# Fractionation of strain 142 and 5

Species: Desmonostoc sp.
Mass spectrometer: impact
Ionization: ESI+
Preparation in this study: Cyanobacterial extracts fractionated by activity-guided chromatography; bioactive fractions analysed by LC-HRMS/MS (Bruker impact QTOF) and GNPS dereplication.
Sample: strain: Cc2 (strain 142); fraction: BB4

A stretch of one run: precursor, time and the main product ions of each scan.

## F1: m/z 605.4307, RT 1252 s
[277.218] 6
[311.261] 5
[313.274] 5
[603.413] 17
[605.427] 100

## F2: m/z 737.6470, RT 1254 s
[736.552] 3
[737.504] 15
[737.644] 100

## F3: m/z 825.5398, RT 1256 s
[495.293] 2
[823.521] 3
[825.539] 100

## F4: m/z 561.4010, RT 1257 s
[561.402] 100

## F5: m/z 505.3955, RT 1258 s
[121.101] 11
[149.133] 22
[195.004] 33
[195.139] 17
[503.332] 12
[505.391] 100

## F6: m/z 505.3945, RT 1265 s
[149.133] 18
[195.005] 17
[503.320] 26
[505.388] 100

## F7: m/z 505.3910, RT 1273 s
[105.070] 100
[106.073] 7
[119.049] 10
[121.063] 5
[129.054] 4
[149.136] 6
[195.005] 7
[249.116] 37
[250.116] 4
[369.169] 7
[489.234] 10
[503.322] 12
[503.373] 4

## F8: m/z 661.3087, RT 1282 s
[455.143] 2
[521.465] 1
[605.243] 1
[661.308] 100

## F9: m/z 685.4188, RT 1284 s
[166.093] 3
[639.331] 12
[640.329] 5
[685.421] 100

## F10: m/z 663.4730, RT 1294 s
[521.461] 3
[641.410] 4
[661.304] 4
[661.455] 31
[661.741] 6
[663.468] 100

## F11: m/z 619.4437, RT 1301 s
[541.218] 2
[617.425] 2
[619.444] 100

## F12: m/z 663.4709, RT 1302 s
[661.454] 29
[661.732] 6
[663.469] 100

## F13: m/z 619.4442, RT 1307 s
[617.406] 2
[619.443] 100

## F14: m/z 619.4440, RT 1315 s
[619.442] 100

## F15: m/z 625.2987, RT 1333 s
[561.256] 22
[562.258] 14
[563.265] 9
[564.268] 2
[573.257] 1
[574.256] 2
[593.223] 1
[605.284] 2
[606.291] 2
[623.290] 100
[623.438] 3
[625.299] 19

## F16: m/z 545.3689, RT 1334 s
[235.101] 3
[543.347] 3
[545.370] 100

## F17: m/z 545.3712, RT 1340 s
[191.108] 4
[545.370] 100

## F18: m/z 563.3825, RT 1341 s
[561.392] 13
[563.382] 100

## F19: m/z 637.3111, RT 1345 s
[337.027] 2
[393.090] 5
[525.185] 13
[526.188] 3
[581.247] 100
[582.251] 29
[583.253] 4
[637.310] 77

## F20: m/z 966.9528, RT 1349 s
[581.248] 31
[582.255] 5
[583.256] 2
[637.311] 97
[638.313] 35
[639.316] 9
[640.325] 2
[659.292] 100
[660.297] 35
[661.300] 9
[700.321] 4

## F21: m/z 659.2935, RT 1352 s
[117.089] 1
[659.294] 100

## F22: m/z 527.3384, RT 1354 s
[133.087] 3
[191.105] 2
[193.122] 100
[194.126] 8
[235.096] 15
[236.100] 5
[237.113] 46
[238.116] 4
[313.225] 2
[327.205] 1
[483.351] 3
[484.348] 1
[525.320] 2
[527.331] 2

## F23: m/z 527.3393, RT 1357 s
[133.086] 3
[191.105] 4
[193.122] 100
[194.127] 10
[235.097] 31
[236.100] 4
[237.112] 57
[238.117] 10
[327.206] 4
[483.350] 3
[525.323] 4
[527.336] 7

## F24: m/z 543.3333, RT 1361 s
[117.091] 10
[191.106] 100
[192.109] 14
[207.102] 16
[209.118] 21
[251.096] 15
[253.107] 93
[254.110] 12
[541.382] 12
[543.332] 13

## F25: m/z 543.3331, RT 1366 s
[117.090] 4
[191.106] 100
[192.109] 13
[207.103] 5
[209.117] 17
[235.097] 8
[253.108] 74
[254.111] 6
[255.112] 4
[541.366] 5
[543.332] 7

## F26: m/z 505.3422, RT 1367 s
[193.122] 13
[194.126] 2
[237.114] 6
[238.113] 1
[503.333] 6
[505.339] 100

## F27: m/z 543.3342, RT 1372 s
[117.093] 3
[175.136] 2
[191.106] 100
[192.110] 8
[193.111] 2
[207.101] 7
[209.116] 13
[232.131] 3
[251.091] 7
[252.097] 2
[253.107] 64
[254.112] 9
[541.358] 2
[543.332] 4

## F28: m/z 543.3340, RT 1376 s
[191.107] 100
[192.110] 9
[193.115] 2
[207.103] 9
[209.116] 10
[210.120] 2
[232.129] 2
[235.097] 1
[251.092] 14
[252.095] 2
[253.107] 59
[254.111] 7
[541.352] 2
[543.340] 6

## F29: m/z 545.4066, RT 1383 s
[191.107] 20
[192.109] 4
[207.101] 1
[209.116] 3
[251.094] 2
[253.108] 17
[254.113] 2
[255.121] 2
[543.330] 1
[543.359] 1
[545.406] 100

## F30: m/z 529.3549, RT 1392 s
[191.107] 11
[192.110] 2
[193.122] 100
[194.126] 12
[234.152] 1
[235.098] 2
[237.112] 57
[238.115] 9
[315.232] 1
[485.363] 2
[529.355] 2

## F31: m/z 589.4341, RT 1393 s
[587.465] 4
[589.434] 100

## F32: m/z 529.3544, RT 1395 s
[191.107] 9
[192.109] 2
[193.122] 100
[194.126] 10
[197.121] 1
[234.150] 1
[235.096] 31
[236.099] 8
[237.112] 60
[238.115] 7
[485.356] 2
[486.363] 1
[527.338] 3
[529.353] 6

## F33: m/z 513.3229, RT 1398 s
[205.086] 21
[206.093] 4
[221.081] 2
[223.097] 100
[224.100] 11
[225.113] 2
[313.218] 10
[314.220] 2
[511.356] 3
[513.327] 5

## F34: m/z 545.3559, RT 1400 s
[191.107] 100
[192.108] 13
[207.100] 18
[209.116] 16
[235.098] 22
[237.110] 6
[251.092] 21
[253.108] 68
[254.110] 12
[281.140] 15
[487.349] 5
[543.334] 4
[543.380] 5

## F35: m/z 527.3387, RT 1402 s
[193.122] 14
[235.097] 100
[236.101] 11
[237.113] 10
[327.200] 1
[525.383] 1
[527.339] 15

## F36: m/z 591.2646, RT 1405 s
[459.224] 2
[504.258] 1
[531.243] 1
[532.249] 1
[533.259] 6
[560.255] 1
[589.254] 5
[589.432] 17
[591.266] 100

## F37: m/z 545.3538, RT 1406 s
[173.096] 4
[191.106] 100
[192.110] 14
[207.103] 13
[209.118] 18
[235.098] 46
[236.102] 11
[251.090] 12
[253.108] 95
[254.109] 9
[255.125] 4
[487.346] 8
[543.377] 4
[543.406] 4

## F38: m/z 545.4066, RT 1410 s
[191.106] 54
[192.110] 5
[209.117] 10
[210.122] 1
[235.097] 7
[236.103] 3
[251.093] 1
[253.107] 47
[254.111] 5
[487.345] 5
[543.366] 2
[545.404] 100

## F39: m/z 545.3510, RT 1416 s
[191.106] 100
[192.110] 12
[207.104] 1
[209.116] 13
[232.130] 1
[235.095] 2
[251.087] 1
[253.108] 70
[254.112] 8
[281.138] 1
[543.394] 1

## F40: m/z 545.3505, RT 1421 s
[191.107] 100
[192.109] 11
[193.116] 1
[207.103] 1
[209.117] 9
[232.134] 1
[251.090] 1
[253.107] 71
[254.111] 10
[255.124] 1

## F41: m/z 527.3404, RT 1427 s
[117.093] 3
[130.159] 2
[133.088] 2
[175.115] 2
[175.137] 2
[193.122] 3
[219.102] 17
[220.107] 2
[237.112] 100
[238.115] 12
[283.179] 2
[327.205] 2
[527.338] 4

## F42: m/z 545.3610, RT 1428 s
[191.107] 100
[192.109] 10
[195.107] 5
[209.119] 7
[253.108] 63
[254.112] 5
[281.141] 6

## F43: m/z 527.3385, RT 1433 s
[117.090] 7
[175.136] 7
[193.123] 6
[219.102] 21
[220.106] 4
[237.113] 100
[238.116] 14
[313.218] 3
[327.209] 3
[527.346] 4

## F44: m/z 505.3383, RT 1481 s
[116.053] 2
[172.116] 10
[503.318] 4
[505.339] 100

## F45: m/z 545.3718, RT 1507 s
[545.371] 100

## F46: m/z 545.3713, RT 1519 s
[545.371] 100

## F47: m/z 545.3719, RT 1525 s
[543.349] 2
[545.372] 100

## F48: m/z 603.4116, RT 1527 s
[603.415] 100

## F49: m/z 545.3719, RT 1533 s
[545.371] 100

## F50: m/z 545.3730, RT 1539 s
[545.371] 100

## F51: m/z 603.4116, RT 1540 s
[603.411] 100

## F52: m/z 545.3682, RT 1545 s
[543.355] 2
[545.371] 100

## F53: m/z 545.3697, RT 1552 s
[543.420] 2
[545.372] 100

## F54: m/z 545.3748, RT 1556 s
[545.371] 100

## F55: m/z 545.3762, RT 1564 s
[544.365] 1
[545.372] 100

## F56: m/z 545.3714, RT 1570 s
[543.354] 1
[545.372] 100

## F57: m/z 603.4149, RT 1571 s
[603.414] 100

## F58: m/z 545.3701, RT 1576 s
[544.367] 1
[545.370] 100

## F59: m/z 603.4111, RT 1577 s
[603.412] 100

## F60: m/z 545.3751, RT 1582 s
[545.371] 100

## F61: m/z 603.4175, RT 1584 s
[601.406] 3
[603.413] 100

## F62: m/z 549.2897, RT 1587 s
[547.352] 27
[549.291] 100

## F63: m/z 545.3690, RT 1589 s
[545.372] 100

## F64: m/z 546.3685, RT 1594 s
[545.372] 100
[546.373] 34

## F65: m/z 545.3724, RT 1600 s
[543.364] 2
[545.371] 100

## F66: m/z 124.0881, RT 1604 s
[106.065] 12
[107.072] 18
[108.076] 7
[121.089] 11
[122.097] 100
[124.088] 32

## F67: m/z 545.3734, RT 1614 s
[545.372] 100

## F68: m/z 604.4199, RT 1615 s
[603.413] 100
[604.415] 33

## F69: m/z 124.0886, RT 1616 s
[106.066] 16
[107.072] 18
[108.075] 5
[121.090] 10
[122.097] 100
[124.088] 43

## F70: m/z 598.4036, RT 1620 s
[598.403] 100

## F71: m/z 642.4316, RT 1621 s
[642.430] 100

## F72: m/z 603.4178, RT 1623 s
[602.420] 2
[603.414] 100

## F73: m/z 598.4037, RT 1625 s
[598.405] 100

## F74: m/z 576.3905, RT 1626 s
[133.090] 1
[576.390] 100

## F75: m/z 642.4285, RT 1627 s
[576.380] 2
[642.428] 100

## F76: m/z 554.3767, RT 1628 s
[554.377] 100

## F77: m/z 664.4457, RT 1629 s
[662.459] 6
[664.441] 100

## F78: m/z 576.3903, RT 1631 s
[510.354] 1
[576.391] 100

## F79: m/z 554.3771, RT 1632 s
[554.377] 100

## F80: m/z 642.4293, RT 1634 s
[642.431] 100

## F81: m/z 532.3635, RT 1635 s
[531.390] 52
[532.365] 100

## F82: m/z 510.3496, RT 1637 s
[508.339] 4
[510.349] 100

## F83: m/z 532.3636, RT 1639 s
[466.320] 4
[532.364] 100

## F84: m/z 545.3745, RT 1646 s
[543.353] 2
[545.372] 100

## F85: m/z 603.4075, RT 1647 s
[603.412] 100

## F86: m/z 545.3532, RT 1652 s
[510.836] 100

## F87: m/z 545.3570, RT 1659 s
[545.371] 100

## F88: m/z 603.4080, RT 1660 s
[603.413] 100

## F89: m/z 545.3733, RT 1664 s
[544.360] 1
[545.371] 100

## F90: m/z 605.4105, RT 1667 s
[603.412] 100
[605.408] 46

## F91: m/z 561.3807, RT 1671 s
[559.386] 9
[561.384] 100
